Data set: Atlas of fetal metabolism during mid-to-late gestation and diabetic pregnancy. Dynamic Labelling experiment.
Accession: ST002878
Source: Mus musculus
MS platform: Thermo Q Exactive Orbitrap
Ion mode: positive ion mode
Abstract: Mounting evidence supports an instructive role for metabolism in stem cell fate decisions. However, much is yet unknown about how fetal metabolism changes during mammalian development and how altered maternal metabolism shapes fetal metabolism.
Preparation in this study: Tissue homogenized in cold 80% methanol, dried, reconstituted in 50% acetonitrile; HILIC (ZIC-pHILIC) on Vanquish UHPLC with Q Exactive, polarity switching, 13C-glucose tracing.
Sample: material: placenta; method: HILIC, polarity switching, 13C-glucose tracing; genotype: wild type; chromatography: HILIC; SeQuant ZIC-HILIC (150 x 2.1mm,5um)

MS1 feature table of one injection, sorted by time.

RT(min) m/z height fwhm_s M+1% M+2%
0.36 408.7916 2.4e3 17 - -
0.36 186.1118 1.8e3 31 - -
0.41 96.0807 3.1e3 74 - -
0.41 800.7111 2.1e3 34 - -
0.46 300.2004 2.2e3 27 - -
0.52 421.1711 2.0e3 24 - -
0.58 128.9491 1.1e4 67 - -
0.58 78.9560 2.7e3 74 - -
0.58 240.1219 1.8e3 30 - -
0.63 466.8399 3.9e3 50 - -
0.63 128.0814 1.9e3 27 - -
0.63 396.1667 1.6e3 57 - -
0.69 499.8252 4.0e3 47 - -
0.69 342.8847 2.5e3 44 - -
0.69 132.1014 2.3e3 31 - -
0.69 126.0659 2.0e3 47 - -
0.69 112.1293 1.9e3 23 - -
0.74 676.8085 6.6e3 44 - -
0.74 679.9120 2.4e3 37 - -
0.74 462.8182 2.3e3 40 - -
0.74 336.1790 2.2e3 64 - -
0.74 130.0495 2.1e3 54 - -
0.74 124.0966 2.0e3 40 - -
0.74 214.1791 1.9e3 27 - -
0.74 359.9615 1.8e3 20 - -
0.74 594.7997 1.8e3 23 - -
0.80 404.4330 4.0e3 54 - -
0.80 149.0957 2.3e3 30 - -
0.80 133.0856 2.3e3 51 - -
0.80 287.2205 1.9e3 30 - -
0.80 136.0865 1.8e3 23 - -
0.86 507.9775 3.8e3 68 - -
0.86 541.8171 3.7e3 61 - -
0.91 402.8805 1.2e4 84 - -
0.91 592.8258 6.8e3 54 - -
0.91 530.4055 3.1e3 34 - -
0.91 541.3969 2.7e3 23 - -
0.91 182.0840 2.4e3 64 - -
0.91 447.8471 2.4e3 23 - -
0.91 551.9673 2.4e3 44 - -
0.91 822.7883 2.1e3 20 - -
0.91 954.6805 1.9e3 30 - -
0.91 510.3966 1.9e3 34 - -
0.97 424.8623 1.5e4 78 - -
0.97 592.7996 1.3e4 57 - -
0.97 614.8084 9.5e3 51 - -
0.97 636.7906 9.5e3 51 - -
0.97 508.8448 8.4e3 54 - -
0.97 112.1247 6.0e3 44 - -
0.97 804.7530 5.0e3 51 - -
0.97 467.9853 4.6e3 67 - -
0.97 826.7348 4.0e3 30 - -
0.97 446.4240 3.7e3 34 - -
0.97 393.4417 3.1e3 47 - -
0.97 435.8530 3.1e3 33 - -
0.97 906.7708 3.0e3 34 - -
0.97 488.4145 2.8e3 37 - -
0.97 464.8806 2.6e3 57 - -
0.97 420.8649 2.6e3 47 - -
0.97 173.1360 2.5e3 47 - -
0.97 613.9409 2.3e3 23 - -
0.97 91.0949 2.3e3 54 - -
0.97 315.2515 2.2e3 30 - -
0.97 738.8084 2.1e3 27 - -
1.02 112.1078 3.1e4 27 8 -
1.02 362.0214 9.2e3 64 - -
1.02 423.9591 5.1e3 57 - -
1.02 573.9488 4.1e3 57 - -
1.02 463.9515 2.4e3 37 - -
1.02 381.8759 2.3e3 40 - -
1.02 110.1045 2.1e3 40 - -
1.02 583.8079 2.0e3 37 - -
1.02 213.0353 1.8e3 34 - -
1.08 357.9879 8.7e3 64 - -
1.08 529.9225 3.3e3 54 - -
1.08 396.8466 3.1e3 44 - -
1.08 244.1322 2.9e3 78 - -
1.08 438.3765 2.8e3 57 - -
1.08 569.9150 2.8e3 27 - -
1.08 457.4147 2.2e3 27 - -
1.08 421.1710 2.2e3 14 - -
1.08 214.0275 1.8e3 17 - -
1.14 112.1083 3.4e4 40 7 -
1.14 212.1271 2.4e3 34 - -
1.14 120.0554 2.3e3 27 - -
1.14 154.0526 2.0e3 20 - -
1.19 202.1065 2.0e3 37 - -
1.19 139.0860 2.0e3 21 - -
1.25 165.1017 2.2e3 40 - -
1.25 112.0171 2.1e3 14 - -
1.25 197.1165 1.9e3 37 - -
1.31 112.1252 5.0e3 27 - -
1.31 566.8025 2.8e3 27 - -
1.31 179.1060 2.4e3 54 - -
1.31 101.1155 2.3e3 27 - -
1.31 159.1567 2.1e3 47 - -
1.36 562.7599 2.7e3 17 - -
1.36 169.0967 2.0e3 21 - -
1.36 930.6544 1.9e3 21 - -
1.36 178.0349 1.7e3 21 - -
1.42 294.8720 1.2e4 33 - -
1.42 350.8332 8.7e3 23 - -
1.42 284.8620 6.3e3 23 - -
1.42 456.7968 5.2e3 20 - -
1.42 352.8304 5.0e3 23 - -
1.42 314.0161 3.5e3 24 - -
1.42 458.7936 2.9e3 17 - -
1.42 266.9134 2.1e3 44 - -
1.48 390.8258 5.2e3 20 - -
1.48 392.8226 4.1e3 17 - -
1.53 112.1088 2.6e4 23 - -
1.59 299.2568 6.9e4 9 - -
1.59 836.5395 6.6e4 13 - -
1.59 212.0900 3.5e4 21 - -
1.59 385.2717 3.1e4 13 - -
1.59 80.9482 1.6e4 26 - -
1.59 292.0343 7.9e3 20 - -
1.64 271.2256 5.2e4 9 - -
1.64 253.2152 2.0e4 9 - -
1.69 748.5237 6.0e4 18 - -
1.74 110.1045 4.6e4 18 - -
1.74 209.1528 4.4e4 15 - -
1.84 832.5787 8.0e4 18 - -
1.84 140.1064 7.7e4 21 - -
1.84 281.2462 6.9e4 15 - -
1.84 830.5637 5.9e4 18 - -
1.84 205.0853 5.7e4 28 - -
1.84 237.1951 4.9e4 21 - -
1.84 183.1373 3.7e4 15 - -
1.89 804.5475 6.8e4 25 - -
1.89 383.2161 5.4e4 34 - -
1.89 83.0606 4.4e4 28 - -
1.94 112.1146 6.9e4 28 - -
1.94 314.1487 4.7e4 13 - -
1.94 183.1012 4.2e4 19 - -
1.94 193.1330 3.3e4 16 - -
1.99 172.0962 7.5e4 27 - -
1.99 174.1120 6.8e4 13 - -
1.99 141.0906 6.1e4 13 - -
1.99 102.0914 4.5e4 143 - -
1.99 186.1119 4.4e4 13 - -
1.99 313.1744 3.7e4 16 - -
1.99 193.1217 3.0e4 16 - -
2.04 193.0941 7.9e4 23 - -
2.04 158.0807 6.8e4 10 - -
2.04 143.1063 6.1e4 10 - -
2.04 91.0544 5.4e4 34 - -
2.04 156.1015 5.2e4 13 - -
2.04 160.1327 5.1e4 16 - -
2.04 316.2106 5.0e4 19 - -
2.04 213.1226 4.3e4 10 - -
2.04 126.0911 4.2e4 19 - -
2.04 136.0753 4.1e4 10 - -
2.04 405.1976 4.1e4 16 - -
2.04 185.1163 3.7e4 16 - -
2.04 272.1849 3.6e4 16 - -
2.04 241.1152 3.3e4 10 - -
2.04 257.1486 2.7e4 10 - -
2.04 174.1484 2.7e4 10 - -
2.04 198.1121 2.7e4 10 - -
2.04 117.0909 2.6e4 13 - -
2.04 154.0857 2.5e4 16 - -
2.10 271.0735 7.2e4 17 - -
2.10 213.0936 3.0e4 29 - -
2.10 194.1172 2.9e4 31 - -
2.10 292.8751 2.9e4 26 - -
2.10 186.1231 2.7e4 37 - -
2.10 166.9743 2.4e4 149 - -
2.10 112.0871 2.0e4 91 - -
2.15 168.9455 5.8e4 44 - -
2.15 300.2883 4.5e4 20 - -
2.15 141.1130 3.4e4 84 - -
2.15 380.8727 3.3e4 31 - -
2.15 184.0963 3.3e4 17 - -
2.15 446.8442 2.6e4 31 - -
2.15 112.1074 2.0e4 20 - -
2.15 552.8082 1.2e4 24 - -
2.15 318.8987 1.0e4 27 - -
2.15 124.0425 7.4e3 13 - -
2.15 423.9593 7.3e3 24 - -
2.15 438.8309 7.3e3 17 - -
2.15 183.1122 6.2e3 27 - -
2.21 202.1067 7.5e4 20 11 -
2.21 340.8804 6.4e4 34 - -
2.21 115.0946 2.8e4 23 - -
2.21 151.0960 2.6e4 27 - -
2.21 168.0683 2.2e4 41 - -
2.21 120.1017 1.3e4 107 - -
2.21 362.0213 1.1e4 31 - -
2.21 486.8368 1.1e4 27 - -
2.21 204.0319 1.1e4 28 - -
2.21 317.9956 9.3e3 38 - -
2.21 125.0819 7.2e3 48 - -
2.21 158.1646 5.5e3 24 - -
2.26 252.0241 1.7e4 34 - -
2.26 296.0501 1.5e4 34 - -
2.26 357.9878 9.7e3 48 - -
2.26 402.8803 6.7e3 38 - -
2.26 212.0217 6.5e3 17 - -
2.26 254.1011 5.9e3 45 - -
2.26 255.0680 4.3e3 21 - -
2.32 208.1536 2.6e4 37 - -
2.32 134.0808 2.1e4 21 - -
2.32 169.0603 2.0e4 31 - -
2.32 112.0506 1.7e4 24 - -
2.32 183.0733 9.3e3 28 - -
2.32 402.0137 5.9e3 38 - -
2.32 256.0740 5.4e3 21 - -
2.32 218.1096 4.5e3 75 - -
2.38 136.0613 6.4e4 28 - -
2.38 127.0862 8.3e3 48 - -
2.38 213.0838 6.7e3 38 - -
2.38 116.1068 5.0e3 21 - -
2.38 332.1836 4.3e3 61 - -
2.44 144.9816 7.1e4 31 - -
2.44 146.9798 3.2e4 28 - -
2.44 123.9641 7.0e3 31 - -
2.44 103.9556 4.9e3 38 - -
2.44 96.0785 4.0e3 21 - -
2.50 124.0866 3.3e4 21 - -
2.50 125.0705 3.2e4 31 - -
2.50 161.0915 1.6e4 38 - -
2.50 220.1317 9.8e3 58 - -
2.50 266.9134 5.3e3 45 - -
2.56 136.0387 6.8e4 10 11 -
2.56 127.0498 3.4e4 35 - -
2.56 112.1078 3.1e4 38 - -
2.56 112.1085 2.3e4 21 - -
2.56 170.0918 1.9e4 35 - -
2.56 112.1243 5.1e3 51 - -
2.56 89.0793 4.6e3 65 - -
2.61 130.0859 7.9e4 28 - -
2.61 123.0624 2.7e4 17 - -
2.61 80.0496 1.3e4 14 - -
2.61 154.0969 9.2e3 27 - -
2.61 285.2887 8.4e3 14 - -
2.61 302.3037 6.4e3 17 - -
2.61 103.0866 4.4e3 24 - -
2.67 175.0471 4.1e4 21 - -
2.67 221.1689 3.2e4 21 17 -
2.67 206.0804 3.1e4 27 - -
2.67 124.0389 2.6e4 47 - -
2.67 119.0602 1.6e4 21 - -
2.67 112.1173 1.5e4 103 - -
2.67 96.0445 1.1e4 21 - -
2.67 292.0341 9.9e3 51 - -
2.67 177.0652 8.8e3 24 - -
2.67 108.0444 8.5e3 27 - -
2.67 252.1079 6.9e3 24 - -
2.67 314.0158 5.9e3 51 - -
2.67 193.1076 5.2e3 24 - -
2.67 354.2830 4.6e3 24 - -
2.67 250.0438 4.5e3 17 - -
2.67 401.2453 3.8e3 74 - -
2.73 123.0481 3.8e4 17 - -
2.73 169.0575 1.1e4 27 - -
2.73 123.0412 1.1e4 14 - -
2.73 122.0599 6.3e3 111 - -
2.73 244.9316 5.7e3 28 - -
2.73 188.0698 5.5e3 24 - -
2.73 334.8639 5.2e3 28 - -
2.73 160.0751 4.2e3 17 - -
2.73 96.0799 3.4e3 37 - -
2.78 113.1090 2.1e4 40 - -
2.78 147.0758 2.0e4 27 - -
2.78 250.0921 8.7e3 24 - -
2.78 97.0398 6.9e3 27 - -
2.78 284.8619 6.8e3 37 - -
2.78 112.0992 5.8e3 68 - -
2.78 390.8250 5.3e3 21 - -
2.78 258.2780 4.7e3 71 - -
2.78 186.9115 4.0e3 57 - -
2.78 228.9006 3.5e3 27 - -
2.84 150.0544 4.2e4 31 - -
2.84 108.0808 7.5e3 120 - -
2.84 350.8333 6.7e3 37 - -
2.84 148.9817 6.0e3 17 - -
2.84 318.2988 4.8e3 17 - -
2.90 168.0649 5.8e4 31 9 -
2.90 176.0912 5.4e3 65 - -
2.90 128.9481 4.0e3 33 - -
2.90 90.0175 3.3e3 13 - -
2.96 134.0596 7.9e4 13 - -
2.96 134.0807 5.3e4 23 - -
2.96 132.0651 5.0e4 67 9 -
2.96 106.0863 4.0e4 23 - -
2.96 95.0605 3.9e4 107 - -
2.96 171.0758 2.3e4 68 - -
2.96 188.0370 1.3e4 40 - -
2.96 300.1793 1.2e4 37 - -
2.96 80.9482 1.1e4 51 - -
2.96 254.1162 9.6e3 30 - -
2.96 280.1530 9.4e3 55 - -
2.96 156.0622 7.8e3 13 - -
2.96 178.0526 7.6e3 55 - -
2.96 174.1482 7.5e3 27 - -
2.96 114.1275 6.5e3 64 - -
2.96 200.0910 5.3e3 61 - -
2.96 185.0914 5.1e3 44 - -
2.96 203.1098 5.0e3 23 - -
2.96 87.0556 4.3e3 67 - -
2.96 232.0395 4.1e3 37 - -
2.96 294.0312 4.0e3 30 - -
2.96 208.1326 4.0e3 24 - -
2.96 316.1870 3.9e3 26 - -
3.01 88.0759 7.9e4 67 - -
3.01 266.1374 5.4e4 47 13 -
3.01 234.1601 5.1e4 47 - -
3.01 109.0317 1.2e4 16 - -
3.01 235.0114 1.1e4 51 - -
3.01 85.0277 1.1e4 37 - -
3.01 255.1439 1.0e4 27 - -
3.01 248.1271 1.0e4 37 - -
3.01 213.0296 9.7e3 48 - -
3.01 245.0579 8.4e3 51 - -
3.01 346.2205 7.1e3 67 - -
3.01 214.0634 6.3e3 61 - -
3.01 316.1739 6.0e3 37 - -
3.01 308.0836 5.8e3 23 - -
3.01 273.0443 5.7e3 20 - -
3.01 187.0958 4.6e3 52 - -
3.01 212.1107 3.7e3 16 - -
3.01 324.0901 3.7e3 16 - -
3.01 140.0813 3.6e3 13 - -
3.07 244.1533 5.1e4 51 13 -
3.07 90.0552 4.8e4 58 - -
3.07 112.1081 3.0e4 47 - -
3.07 211.9956 1.5e4 33 - -
3.07 182.0554 1.4e4 47 - -
3.07 215.0475 1.4e4 43 - -
3.07 288.1791 1.3e4 57 - -
3.07 305.0841 1.2e4 37 - -
3.07 246.1133 1.0e4 20 - -
3.07 290.1947 1.0e4 33 - -
3.07 206.1169 8.0e3 37 - -
3.07 212.1079 7.1e3 53 - -
3.07 182.0475 7.1e3 40 - -
3.07 113.1182 6.7e3 53 - -
3.07 168.0319 6.5e3 27 - -
3.07 117.0545 5.9e3 30 - -
3.07 150.1120 5.8e3 16 - -
3.07 445.1626 5.2e3 33 - -
3.07 190.0137 4.3e3 20 - -
3.07 251.0626 4.0e3 13 - -
3.07 145.0966 3.8e3 16 - -
3.12 154.0605 2.6e4 27 - -
3.12 162.9972 1.4e4 27 - -
3.12 286.1020 6.1e3 26 - -
3.12 234.9814 6.0e3 23 - -
3.12 176.0287 5.8e3 41 - -
3.12 232.1651 5.2e3 20 - -
3.12 298.1634 4.9e3 54 - -
3.12 214.0680 4.4e3 30 - -
3.12 227.1382 4.1e3 23 - -
3.17 239.1015 2.3e4 27 - -
3.17 126.0216 1.8e4 33 - -
3.17 631.8001 1.2e4 23 - -
3.17 245.0943 5.6e3 26 - -
3.17 112.1251 5.5e3 73 - -
3.17 235.1632 5.4e3 47 - -
3.17 238.0699 5.1e3 17 - -
3.17 237.0860 4.7e3 20 - -
3.17 186.1118 4.2e3 33 - -
3.23 103.0543 7.6e4 13 - -
3.23 160.1326 4.4e4 43 - -
3.23 113.0344 3.6e4 33 - -
3.23 319.1637 1.6e4 40 - -
3.23 113.0708 1.6e4 30 - -
3.23 312.1285 1.1e4 30 - -
3.23 180.0873 9.6e3 30 - -
3.23 283.1022 9.0e3 30 - -
3.23 227.0283 6.8e3 17 - -
3.23 377.1433 5.2e3 23 - -
3.23 143.0392 4.0e3 43 - -
3.29 156.9979 1.7e4 17 - -
3.29 192.0860 1.6e4 47 - -
3.29 180.0319 7.2e3 27 - -
3.29 232.1413 6.5e3 23 - -
3.29 234.0884 4.6e3 17 - -
3.29 260.1480 3.8e3 43 - -
3.34 131.0488 2.1e4 27 - -
3.34 269.0998 1.7e4 30 - -
3.34 231.0831 1.7e4 27 - -
3.34 310.1633 1.6e4 47 - -
3.34 166.0930 9.0e3 23 - -
3.34 421.9765 6.5e3 37 - -
3.34 166.0799 6.4e3 20 - -
3.34 334.1108 4.7e3 46 - -
3.34 226.0235 4.3e3 20 - -
3.34 325.0877 3.8e3 13 - -
3.34 264.1252 3.6e3 20 - -
3.40 120.0654 2.9e4 78 - -
3.40 271.1127 1.0e4 30 - -
3.40 356.0050 9.2e3 43 - -
3.40 120.0842 8.7e3 30 - -
3.40 290.0846 6.5e3 23 - -
3.40 72.0448 6.2e3 67 - -
3.40 166.0918 5.8e3 20 - -
3.40 156.0650 5.8e3 50 - -
3.40 280.0889 5.4e3 23 - -
